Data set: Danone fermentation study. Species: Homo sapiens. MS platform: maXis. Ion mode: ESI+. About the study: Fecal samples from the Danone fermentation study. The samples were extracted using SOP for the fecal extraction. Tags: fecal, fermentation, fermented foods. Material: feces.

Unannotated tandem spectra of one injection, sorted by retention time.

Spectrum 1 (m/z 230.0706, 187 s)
{"mz": [105.034,106.037,149.060,150.064,151.070,160.991,163.029,179.002,181.039,197.012,212.105,215.024,225.063,230.070], "h": [6528,765,2795,3283,540,933,1007,1955,1153,3037,702,5302,828,9999]}

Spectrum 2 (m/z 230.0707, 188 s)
{"mz": [96.015,105.035,106.035,107.042,149.060,177.047,179.005,181.045,197.011,207.055,211.099,215.022,225.065,230.071], "h": [510,3647,843,451,4960,608,1059,726,2724,980,627,5058,882,9999]}

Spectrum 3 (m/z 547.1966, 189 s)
{"mz": [233.080,337.106,338.110], "h": [1327,9999,2411]}

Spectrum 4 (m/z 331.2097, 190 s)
{"mz": [149.059,150.063,197.015,329.195,331.208], "h": [9999,1255,235,710,5551]}

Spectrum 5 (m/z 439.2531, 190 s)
{"mz": [89.059,133.087,166.089,177.115,197.016,215.020,228.940,233.081,317.820,335.091,335.120,371.081,378.056,437.656], "h": [2761,2424,943,1212,943,1212,1313,9999,1010,1010,1246,1111,1178,943]}

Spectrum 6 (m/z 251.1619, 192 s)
{"mz": [82.025,89.045,147.061,178.986,186.096,191.081,196.959,215.022,215.145,227.950,228.114,247.085,247.117,251.161], "h": [490,653,694,490,469,531,755,592,510,531,571,1142,551,9999]}

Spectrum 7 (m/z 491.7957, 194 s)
{"mz": [89.058,99.118,107.049,133.084,160.995,177.109,188.099,199.070,210.124,276.159,298.677,334.105,407.075,429.100], "h": [9419,6536,6729,8266,6919,9999,7113,5383,5383,6919,6346,5383,7693,5769]}

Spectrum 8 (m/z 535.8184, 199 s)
{"mz": [171.014,177.117,231.090,283.017,283.176,309.074,337.116,444.064,448.847,461.294,480.492,525.839,527.299,528.804], "h": [9999,8705,6850,5927,5556,6113,5742,5927,6113,8334,5927,8886,7778,6293]}

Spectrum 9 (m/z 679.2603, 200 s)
{"mz": [156.871,198.990,297.164,328.226,337.105,338.108,339.134,365.137,366.141,367.143,391.341,467.041,549.014,587.197], "h": [757,454,454,525,7377,1340,384,9999,1305,734,384,536,536,466]}

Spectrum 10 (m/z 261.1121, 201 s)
{"mz": [161.130,163.078,172.982,197.017,200.065,201.057,215.017,232.980,254.990,255.138,261.115], "h": [497,714,683,497,1025,652,714,714,1242,497,9999]}

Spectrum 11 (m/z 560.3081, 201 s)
{"mz": [123.012,188.101,241.137,244.104,276.157,323.078,327.140,337.108,365.019,409.027,459.071,557.815,558.301,560.303], "h": [914,887,1075,806,860,887,941,1075,914,995,941,1990,833,9999]}

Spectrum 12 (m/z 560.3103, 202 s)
{"mz": [87.043,141.013,178.932,276.976,329.183,337.112,394.921,467.976,477.079,507.110,509.996,530.191,535.971,560.311], "h": [1017,1051,1254,1017,1017,1186,1186,1220,1152,1220,1526,1526,1797,9999]}

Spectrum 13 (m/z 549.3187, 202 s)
{"mz": [129.071,156.056,177.108,233.081,273.042,337.106,338.106,339.111,391.095,437.046,451.043,526.507,527.160,537.008], "h": [454,442,442,2639,429,9999,3889,821,581,442,757,594,467,695]}

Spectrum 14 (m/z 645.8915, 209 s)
{"mz": [121.066,133.092,149.062,177.102,219.776,316.126,337.100,348.992,365.039,389.045,433.502,634.888,637.877,643.907], "h": [922,1037,1470,980,893,807,9999,1182,835,835,1037,980,980,922]}

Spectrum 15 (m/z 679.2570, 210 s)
{"mz": [85.060,169.035,218.119,247.033,337.105,338.106,339.107,363.944,365.063,365.137,366.136,367.136,445.939,529.474], "h": [341,341,386,352,5234,976,477,374,352,9999,2485,579,409,431]}

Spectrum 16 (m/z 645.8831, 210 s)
{"mz": [80.054,89.061,107.049,208.136,287.132,337.069,337.105,365.137,508.873,525.985,634.920,637.873,642.990,643.910], "h": [838,1243,867,896,925,1792,9999,1214,896,1011,1473,1416,1243,1214]}

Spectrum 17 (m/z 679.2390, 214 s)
{"mz": [89.066,179.009,285.064,337.065,337.107,338.109,365.064,365.136,365.261,366.086,366.145,479.086,651.351,679.231], "h": [320,365,578,338,5434,997,392,9999,356,418,2517,320,320,1014]}

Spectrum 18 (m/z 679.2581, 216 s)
{"mz": [131.003,194.918,238.897,337.105,338.105,339.096,365.030,365.082,365.136,366.141,453.458,511.968,621.094,639.688], "h": [227,227,276,4914,997,219,251,698,9999,2287,243,219,251,268]}

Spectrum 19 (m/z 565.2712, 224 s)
{"mz": [89.059,133.080,177.111,185.077,192.888,210.897,281.003,337.106,338.116,376.924,379.426,418.087,424.075,526.506], "h": [2369,1488,1377,937,771,826,1102,9999,1817,909,964,771,799,826]}

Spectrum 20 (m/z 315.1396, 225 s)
{"mz": [105.033,149.060,150.064], "h": [1300,9999,1273]}

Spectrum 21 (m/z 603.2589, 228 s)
{"mz": [89.059,149.017,197.016,198.910,261.099,266.990,365.137,366.143,367.145,409.051,432.847,526.538,544.948,585.526], "h": [801,1187,1454,831,1483,950,9999,1899,1395,1098,861,1424,861,950]}

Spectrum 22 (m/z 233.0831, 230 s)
{"mz": [105.032,149.943,153.089,154.943,172.991,187.927,197.012,199.015,209.073,210.107,213.927,214.953,227.009,233.079], "h": [1396,294,273,378,389,315,683,263,630,252,252,315,315,9999]}

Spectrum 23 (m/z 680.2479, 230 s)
{"mz": [242.981,291.151,308.852,337.106,338.107,346.245,363.102,365.070,365.136,365.987,366.141,462.118,564.088,620.067], "h": [332,279,262,6030,873,271,297,785,9999,262,2671,305,314,305]}

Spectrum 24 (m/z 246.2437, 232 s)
{"mz": [149.135,171.888,197.016,202.219,202.786,209.026,209.116,215.020,220.065,227.117,228.164,228.233,232.081,246.244], "h": [415,565,366,465,515,382,382,698,366,598,432,1644,498,9999]}

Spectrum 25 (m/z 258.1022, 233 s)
{"mz": [105.033,129.023,163.076,164.077,165.083,172.952,173.056,191.051,197.015,215.026,229.088,238.047,238.089,258.102], "h": [3039,1144,1274,1929,1078,1045,1045,1405,3005,4606,1111,1372,1111,9999]}

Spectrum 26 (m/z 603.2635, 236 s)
{"mz": [157.114,160.988,261.110,262.113,364.082,365.136,366.140,367.147,403.006], "h": [275,205,2419,609,269,9999,1236,369,211]}

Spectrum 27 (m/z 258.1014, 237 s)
{"mz": [105.036,146.069,163.034,163.075,164.080,177.063,179.001,180.005,197.012,197.083,206.089,209.070,215.023,258.101], "h": [923,414,478,1083,1731,594,732,488,2389,722,594,839,5288,9999]}

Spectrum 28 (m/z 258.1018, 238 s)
{"mz": [105.034,154.079,157.029,157.050,163.077,164.080,179.001,191.065,197.012,197.084,206.085,215.021,240.138,258.102], "h": [4118,1177,1053,2539,2446,4055,1114,1424,4458,3962,1981,7865,1146,9999]}

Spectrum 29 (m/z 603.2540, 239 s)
{"mz": [117.001,261.059,261.110,349.896,365.077,365.137,366.136,367.145,372.017,387.207,409.059,426.100,429.971,509.205], "h": [355,466,2683,366,599,9999,1396,477,344,421,443,355,344,377]}

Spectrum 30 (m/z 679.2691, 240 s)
{"mz": [335.082,337.106,338.013,338.109,365.063,365.137,366.139,373.879,561.691,568.099,575.913,582.895,586.009,637.519], "h": [473,5405,316,1304,316,9999,1998,326,337,326,358,399,368,452]}

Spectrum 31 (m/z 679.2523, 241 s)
{"mz": [197.047,302.174,337.104,338.103,351.200,365.004,365.136,366.141,369.198,387.204,435.467,562.916,574.844,585.490], "h": [324,306,4877,711,333,558,9999,2619,315,495,324,423,369,315]}

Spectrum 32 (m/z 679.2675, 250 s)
{"mz": [116.006,128.067,337.104,338.111,353.011,353.782,365.095,365.137,366.135,367.149,471.181,522.789,546.938,651.568], "h": [342,306,4162,1421,306,351,648,9999,1501,467,387,306,315,288]}

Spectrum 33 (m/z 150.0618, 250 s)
{"mz": [95.049,105.033,150.062], "h": [1203,9999,4443]}

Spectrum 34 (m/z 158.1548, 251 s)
{"mz": [99.081,102.091,106.990,125.006,133.969,146.040,146.968,158.155], "h": [740,836,1061,1061,1029,1029,1350,9999]}

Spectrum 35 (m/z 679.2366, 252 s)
{"mz": [136.978,336.983,337.103,338.107,339.164,365.066,365.136,366.142,366.253,367.135,391.098,441.689,545.132,559.091], "h": [336,381,6791,1737,348,415,9999,2824,359,460,437,381,493,415]}

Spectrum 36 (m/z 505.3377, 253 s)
{"mz": [91.057,112.024,179.005,315.170,319.191,325.231,327.049,337.107,355.058,365.032,407.059,446.921,467.027,505.334], "h": [918,1012,981,1076,1836,1076,981,1076,981,1202,1044,981,1487,9999]}

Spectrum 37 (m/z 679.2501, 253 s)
{"mz": [133.088,166.085,225.108,308.878,337.106,338.113,339.082,365.086,365.136,366.143,367.156,401.850,450.035,467.138], "h": [386,399,386,523,6923,809,511,411,9999,1755,511,373,436,349]}

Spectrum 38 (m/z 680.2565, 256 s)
{"mz": [140.052,286.170,294.317,312.024,337.105,338.102,338.134,365.138,365.180,366.085,366.146,367.174,368.148,556.749], "h": [386,375,418,450,6240,1929,396,9999,611,364,1639,364,418,364]}

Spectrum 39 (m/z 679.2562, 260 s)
{"mz": [159.087,171.103,337.103,338.106,363.175,365.136,365.190,366.140,367.143,375.005,409.210,459.926,465.188,638.047], "h": [239,272,5834,776,437,9999,363,1609,446,231,264,297,231,247]}

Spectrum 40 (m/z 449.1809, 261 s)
{"mz": [132.103,139.119,160.991,241.145,288.022,333.096,340.996,351.077,384.898,391.023,403.909,407.054,432.025,449.182], "h": [842,776,865,1042,599,820,643,710,621,710,599,710,665,9999]}

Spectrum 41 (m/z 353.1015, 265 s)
{"mz": [181.025,201.015,223.982,241.955,259.117,261.119,267.046,317.197,324.023,333.060,347.018,351.120,351.218,353.100], "h": [446,307,363,460,307,432,335,307,307,363,335,530,404,9999]}

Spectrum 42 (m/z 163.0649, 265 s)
{"mz": [91.054,98.014,105.036,118.999,137.000,137.058,147.914,149.041], "h": [1475,1999,9999,952,1095,1333,1666,1380]}

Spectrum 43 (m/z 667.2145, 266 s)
{"mz": [121.027,161.963,325.200,337.107,338.109,353.100,354.102], "h": [210,204,210,3740,805,9999,1593]}

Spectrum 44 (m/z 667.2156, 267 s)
{"mz": [174.064,190.958,292.994,324.880,337.104,338.109,339.113,353.099,354.104,355.107,355.290,394.071,467.091,593.909], "h": [267,275,338,401,3903,919,424,9999,1265,369,283,267,259,322]}

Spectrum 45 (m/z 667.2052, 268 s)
{"mz": [173.099,193.100,224.929,231.040,337.067,337.106,353.100,353.184,354.098,377.428,381.018,455.186,540.016,637.547], "h": [1036,740,740,1095,828,6181,9999,769,2159,887,947,799,858,769]}

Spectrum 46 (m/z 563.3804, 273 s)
{"mz": [105.025,195.015,241.013,285.069,351.084,351.190,353.100,354.103,445.080,469.404,490.954,510.003,561.360,563.378], "h": [261,468,316,512,283,403,1024,327,305,305,305,272,316,9999]}

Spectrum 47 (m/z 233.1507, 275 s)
{"mz": [105.035,155.985,158.925,160.986,163.053,167.946,179.004,207.037,209.067,212.996,215.027,233.154], "h": [2131,3362,1721,1721,1803,1968,2050,2378,2131,1311,1803,9999]}

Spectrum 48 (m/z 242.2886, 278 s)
{"mz": [83.082,97.986,106.038,109.064,109.101,126.974,133.171,142.951,193.022,197.009,219.947,230.081,231.054,242.286], "h": [1034,890,977,690,862,804,1293,804,690,862,690,948,1063,9999]}

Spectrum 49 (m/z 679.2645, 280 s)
{"mz": [79.054,196.914,261.007,299.025,337.106,338.062,338.112,365.085,365.137,366.149,417.447,445.215,469.301,659.061], "h": [415,344,450,308,4821,438,604,438,9999,1031,415,296,296,332]}

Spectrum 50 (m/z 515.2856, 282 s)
{"mz": [173.081,192.890,215.015,219.026,234.085,244.114,269.136,281.810,293.173,309.891,317.198,389.866,441.176,492.228], "h": [1013,751,1078,1045,915,784,9999,817,1045,784,850,817,1045,850]}

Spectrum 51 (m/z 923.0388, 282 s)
{"mz": [175.989,245.939,247.934,250.913,319.933,321.928,453.949,545.955,565.963,657.972,677.977,678.970,789.988,790.994], "h": [1066,1508,3691,1180,1101,2159,2246,1237,3011,1073,5651,1538,9999,1916]}

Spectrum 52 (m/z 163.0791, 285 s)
{"mz": [105.033,106.037,131.048,149.041,153.028,153.974,160.032,163.077], "h": [4348,793,563,870,665,716,640,9999]}

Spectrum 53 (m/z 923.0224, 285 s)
{"mz": [245.937,247.933,319.935,321.928,411.943,433.942,453.952,543.960,565.962,677.975,678.978,789.990,790.989,923.016], "h": [959,1594,923,1285,955,760,1057,687,2004,3415,1053,5955,870,9999]}

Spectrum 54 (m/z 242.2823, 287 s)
{"mz": [105.030,179.177,190.065,192.074,193.011,195.132,197.006,201.145,211.075,218.004,242.284], "h": [818,881,1037,1257,912,1163,597,975,535,818,9999]}

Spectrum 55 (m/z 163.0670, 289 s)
{"mz": [105.033,113.985,135.043,140.041,140.061,140.989,146.070,146.084,149.056], "h": [9999,531,502,767,885,855,826,855,767]}

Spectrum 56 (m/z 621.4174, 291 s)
{"mz": [143.001,151.037,262.907,267.154,289.922,303.122,303.147,307.035,307.096,308.105,477.988,509.291,572.084,621.423], "h": [433,526,511,727,464,557,449,449,2585,681,542,464,464,9999]}

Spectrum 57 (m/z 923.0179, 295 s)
{"mz": [229.921,245.936,247.931,250.910,321.927,433.943,453.953,545.959,565.964,677.976,678.969,789.990,791.004,923.012], "h": [725,1156,1470,681,1612,897,1347,764,2243,4135,1029,6374,745,9999]}

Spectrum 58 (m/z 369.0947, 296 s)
{"mz": [80.935,95.083,117.973,149.061,217.005,217.048,226.867,235.060,311.132,346.893,357.096,367.096,367.141,369.097], "h": [726,1147,535,1836,650,9999,535,803,535,822,631,574,2256,5371]}

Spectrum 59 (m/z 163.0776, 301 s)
{"mz": [89.059,105.034,117.977,119.044,140.008,149.042], "h": [1261,9999,1712,946,1712,1081]}

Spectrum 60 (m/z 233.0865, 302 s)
{"mz": [105.033,118.086,140.012,169.010,179.005,190.966,197.013,198.082,199.014,209.034,215.016,216.016], "h": [2126,2500,3375,2875,2250,2500,9999,2376,3501,2000,2626,3627]}

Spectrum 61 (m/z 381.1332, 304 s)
{"mz": [135.115,163.027,171.079,272.082,296.296,314.893,327.211,333.233,344.074,347.041,355.896,360.188,360.708,381.133], "h": [865,1003,1246,934,761,796,969,831,831,1142,727,900,796,9999]}

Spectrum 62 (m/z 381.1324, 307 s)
{"mz": [149.059,223.972,255.102,268.089,273.021,273.073,278.007,282.882,283.018,305.148,325.060,367.274,379.120,381.133], "h": [767,558,558,651,581,884,790,698,698,698,581,628,907,9999]}

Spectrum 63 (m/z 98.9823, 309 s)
{"mz": [87.004,96.006,98.983], "h": [1474,1589,9999]}

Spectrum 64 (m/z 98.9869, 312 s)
{"mz": [77.998,87.007,96.010,98.984], "h": [633,1717,434,9999]}

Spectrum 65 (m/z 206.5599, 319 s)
{"mz": [90.932,95.051,105.035,124.086,134.989,144.054,165.113,166.099,179.001,195.015,195.048,197.013,204.054], "h": [826,853,9999,933,507,427,1706,1200,2746,507,666,880,613]}

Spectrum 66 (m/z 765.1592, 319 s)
{"mz": [149.060,224.990,242.995,329.016,336.069,337.105,347.022,365.037,391.092,451.048,452.048,469.057,470.059,669.357], "h": [846,647,1070,560,560,709,920,671,746,9999,1268,6938,1157,709]}

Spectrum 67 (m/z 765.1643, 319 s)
{"mz": [149.060,267.051,337.103,347.010,373.214,391.227,451.047,451.194,452.060,469.057,470.039,470.072,669.330,670.350], "h": [1231,1080,1662,1620,1446,1015,9999,1123,1814,7924,1037,1188,1598,1749]}

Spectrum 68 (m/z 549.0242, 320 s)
{"mz": [105.038,215.023,233.081,234.085,283.019,284.898,337.103,338.118,379.124,394.133,451.041,469.056,526.988,547.356], "h": [441,441,1424,896,485,455,9999,940,499,485,646,1278,617,807]}

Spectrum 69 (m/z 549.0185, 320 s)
{"mz": [105.034,149.063,160.994,179.003,233.081,334.102,336.105,337.107,338.103,347.026,451.043,469.055,526.996,527.487], "h": [478,718,478,493,2362,508,508,9999,3811,1151,1151,2839,463,478]}

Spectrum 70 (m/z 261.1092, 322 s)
{"mz": [78.006,155.061,159.983,173.129,190.114,191.112,203.181,230.127,261.108], "h": [954,525,811,787,382,573,620,501,9999]}

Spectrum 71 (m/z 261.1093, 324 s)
{"mz": [105.034,119.083,154.935,163.078,178.014,183.043,205.037,216.970,243.178,250.068,261.113], "h": [1428,952,1101,1012,952,625,595,1012,804,952,9999]}

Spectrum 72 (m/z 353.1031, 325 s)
{"mz": [113.088,180.090,215.026,219.964,230.143,232.977,233.078,234.066,249.915,252.917,295.086,317.035,351.089,353.098], "h": [438,539,454,421,673,471,9999,1077,589,471,438,505,589,6113]}

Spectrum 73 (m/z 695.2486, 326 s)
{"mz": [138.061,212.938,224.093,231.938,298.828,334.057,337.104,365.136,366.140,377.239,381.107,418.056,614.135,693.360], "h": [1053,929,836,867,929,1146,2136,9999,1919,898,867,1207,1114,898]}

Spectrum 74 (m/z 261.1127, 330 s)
{"mz": [105.048,133.081,136.931,154.940,185.067,190.961,193.125,212.982,215.076,220.142,223.065,238.038,249.050,261.110], "h": [589,673,421,303,454,387,337,404,421,842,370,522,774,9999]}

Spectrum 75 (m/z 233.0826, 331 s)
{"mz": [101.025,102.026,105.045,158.076,175.034,176.087,186.926,200.051,201.085,204.939,208.985,215.023,219.067,233.079], "h": [679,881,347,462,332,347,361,347,506,246,477,1026,506,9999]}

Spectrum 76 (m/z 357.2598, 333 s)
{"mz": [163.075,189.127,197.021,213.040,249.067,274.905,298.119,308.114,311.091,313.869,318.264,322.252,355.287,357.260], "h": [4040,399,531,493,759,797,512,778,531,399,399,607,2580,9999]}

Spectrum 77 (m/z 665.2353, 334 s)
{"mz": [229.052,241.958,266.866,297.056,297.146,319.192,337.105,346.917,351.120,352.116,353.079,427.875,494.793,560.538], "h": [711,588,613,686,613,613,6835,784,9999,1765,833,637,637,857]}

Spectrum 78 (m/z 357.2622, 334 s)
{"mz": [99.986,105.034,163.079,199.971,230.105,239.135,262.859,284.102,310.164,310.899,349.082,355.063,355.289,357.262], "h": [340,1138,1222,577,475,458,323,458,458,356,424,713,764,9999]}

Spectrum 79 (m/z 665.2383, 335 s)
{"mz": [175.102,178.907,259.115,263.162,337.104,338.110,339.108,351.121,352.122,353.115,391.002,592.483,631.496,656.995], "h": [457,473,506,424,9965,2218,620,9999,1272,522,457,538,440,506]}

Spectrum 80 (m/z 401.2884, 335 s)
{"mz": [130.026,159.069,185.078,215.065,228.912,273.100,273.136,295.081,304.065,322.005,343.203,376.209,399.083,401.288], "h": [536,595,516,536,536,575,516,516,516,655,555,555,635,9999]}

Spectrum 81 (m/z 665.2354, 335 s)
{"mz": [113.057,133.086,311.085,325.208,325.236,336.249,337.105,338.104,340.789,351.123,352.123,353.129,615.280,663.428], "h": [414,343,378,355,425,461,7812,2092,390,9999,2790,685,355,544]}

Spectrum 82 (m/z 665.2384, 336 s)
{"mz": [146.092,177.112,188.922,206.795,234.891,337.102,338.110,339.181,351.120,352.128,366.148,391.093,410.771,458.889], "h": [462,669,398,541,510,8803,2817,430,9999,2341,541,510,446,589]}

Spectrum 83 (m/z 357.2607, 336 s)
{"mz": [115.077,163.073,208.978,228.906,253.120,254.145,291.867,319.172,326.881,326.900,341.211,346.126,355.198,357.261], "h": [401,1129,455,474,510,346,455,382,310,401,364,510,328,9999]}

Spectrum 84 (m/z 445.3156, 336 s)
{"mz": [85.102,147.080,150.999,164.079,165.033,233.081,253.018,263.090,347.184,353.033,381.300,386.244,398.871,445.310], "h": [833,798,1180,833,1180,1180,798,1493,972,1007,833,833,1284,9999]}

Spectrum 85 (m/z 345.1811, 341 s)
{"mz": [105.034,108.997,136.034,144.010,158.028,163.074,164.081,169.134,176.965,245.885,250.878,319.050,328.101,345.176], "h": [7323,575,825,625,600,6948,2724,600,950,650,875,750,800,9999]}

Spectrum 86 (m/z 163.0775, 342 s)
{"mz": [105.033,107.049,163.076], "h": [2929,783,9999]}

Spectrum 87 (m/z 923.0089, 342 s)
{"mz": [229.923,247.931,250.915,319.932,321.931,433.948,453.950,565.960,657.963,677.978,678.977,789.989,790.995,923.013], "h": [912,1350,1194,1553,1700,641,1210,2315,912,4430,730,6171,761,9999]}

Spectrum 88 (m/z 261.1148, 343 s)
{"mz": [106.033,121.041,144.125,164.926,175.049,193.114,207.131,212.979,221.006,237.014,238.927,251.069,254.927,259.226], "h": [4751,5000,5502,5000,5999,7248,6502,6502,4751,5751,5502,8999,5248,9999]}

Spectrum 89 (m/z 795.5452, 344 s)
{"mz": [133.100,343.843,365.147,374.719,375.009,399.017,418.156,479.072,512.127,629.948,746.439,781.694,791.591,795.551], "h": [688,1081,762,712,663,934,663,835,810,810,712,737,884,9999]}

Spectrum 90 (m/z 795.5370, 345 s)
{"mz": [142.948,146.099,233.075,259.039,261.142,306.094,365.027,377.087,538.546,580.194,587.933,645.139,682.841,795.544], "h": [682,1313,707,682,783,682,757,1010,707,732,707,682,732,9999]}

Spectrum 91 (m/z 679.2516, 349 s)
{"mz": [337.105,338.108,365.136,366.141,367.142], "h": [9999,1977,6410,1440,255]}
